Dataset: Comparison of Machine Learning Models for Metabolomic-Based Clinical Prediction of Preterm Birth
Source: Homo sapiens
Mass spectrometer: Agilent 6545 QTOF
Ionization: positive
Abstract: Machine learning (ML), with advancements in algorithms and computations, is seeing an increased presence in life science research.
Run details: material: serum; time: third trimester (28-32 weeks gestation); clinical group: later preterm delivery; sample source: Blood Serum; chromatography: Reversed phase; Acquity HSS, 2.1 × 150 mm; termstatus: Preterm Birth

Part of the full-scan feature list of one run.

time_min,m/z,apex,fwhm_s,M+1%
3.58,95.049,1.1e3,4,-
3.58,106.027,7.4e2,4,-
3.58,138.091,6.5e2,5,-
3.58,195.040,6.3e2,3,-
3.58,76.007,5.9e2,2,-
3.58,291.132,5.7e2,8,-
3.58,126.091,3.8e3,3,-
3.58,131.036,3.5e3,4,-
3.58,96.520,3.2e3,4,-
3.58,210.043,2.7e3,3,-
3.58,103.590,2.6e3,3,-
3.58,226.015,2.6e3,3,-
3.58,261.143,2.5e3,3,17
3.58,479.122,1.5e3,2,-
3.58,97.991,1.5e3,4,-
3.58,195.149,1.4e3,3,-
3.58,56.964,1.2e3,3,-
3.58,193.045,1.2e3,4,-
3.58,321.061,1.0e3,3,-
3.58,237.004,8.3e2,4,-
3.58,215.076,7.8e2,2,-
3.58,260.011,7.2e2,3,-
3.58,201.033,6.5e2,4,-
3.59,261.064,2.8e3,4,-
3.59,543.286,2.2e3,4,23
3.59,56.049,1.5e3,4,-
3.59,285.118,1.3e3,2,29
3.59,240.158,9.1e2,4,-
3.59,273.156,8.6e2,3,-
3.59,126.593,6.8e2,3,-
3.59,221.115,6.4e2,4,-
3.59,209.078,3.5e3,6,-
3.59,432.209,3.2e3,5,19
3.59,151.032,2.9e3,4,-
3.59,148.112,1.8e3,4,-
3.60,122.093,1.5e3,4,-
3.60,165.138,1.4e3,3,-
3.60,180.063,1.1e3,4,-
3.60,545.292,3.1e3,5,23
3.60,200.128,2.7e3,4,-
3.60,418.225,1.9e3,12,22
3.60,410.227,1.1e3,6,-
3.60,298.125,9.7e2,4,-
3.61,158.117,8.1e2,4,-
3.61,154.084,1.7e3,3,-
3.61,263.080,8.2e2,10,-
3.61,271.165,6.9e2,3,-
3.62,199.057,4.5e3,3,7
3.62,182.080,3.1e3,4,-
3.62,229.104,2.6e3,3,-
3.62,216.123,8.3e2,4,-
3.62,194.079,7.8e2,3,-
3.63,478.250,2.2e3,5,29
3.63,132.102,1.5e3,4,-
3.63,168.099,8.2e2,3,-
3.63,515.281,5.8e2,2,-
3.63,174.091,1.2e3,3,-
3.63,303.140,9.4e2,5,-
3.64,166.084,1.9e3,5,-
3.64,275.135,9.5e2,10,-
3.64,228.133,6.8e2,3,-
3.64,653.360,6.2e2,2,-
3.64,189.123,1.9e3,3,-
3.65,244.154,6.5e2,2,-
3.65,437.224,6.3e2,3,-
3.66,245.099,2.8e3,8,-
3.66,257.164,2.6e3,4,22
3.66,282.100,7.4e2,3,-
3.66,162.101,5.8e2,3,-
3.66,182.095,2.8e3,4,-
3.66,171.099,1.6e3,4,-
3.66,413.214,1.3e3,5,25
3.66,239.070,5.9e2,4,-
3.67,76.523,2.0e3,3,-
3.67,153.578,1.6e3,2,-
3.67,125.535,1.3e3,4,-
3.67,106.041,7.9e2,4,-
3.68,117.549,2.8e3,4,-
3.68,133.065,2.0e3,3,-
3.68,96.080,2.0e3,3,-
3.68,124.006,1.3e3,3,-
3.68,311.126,1.3e3,3,-
3.68,185.104,1.1e3,5,-
3.68,97.538,1.0e3,3,-
3.68,214.015,8.4e2,3,-
3.68,163.033,8.4e2,4,-
3.68,232.154,8.0e2,3,-
3.68,189.607,6.5e2,2,-
3.68,118.051,6.5e2,3,-
3.69,219.084,1.1e3,3,-
3.69,158.095,9.8e2,4,-
3.69,256.154,9.5e2,3,-
3.69,234.109,8.8e2,4,-
3.70,283.165,1.5e3,2,-
3.70,197.128,6.9e2,3,-
3.70,307.200,6.4e2,4,-
3.70,255.170,2.5e3,3,18
3.70,184.097,1.6e3,3,-
3.70,344.157,9.1e2,3,-
3.71,300.200,7.2e2,4,-
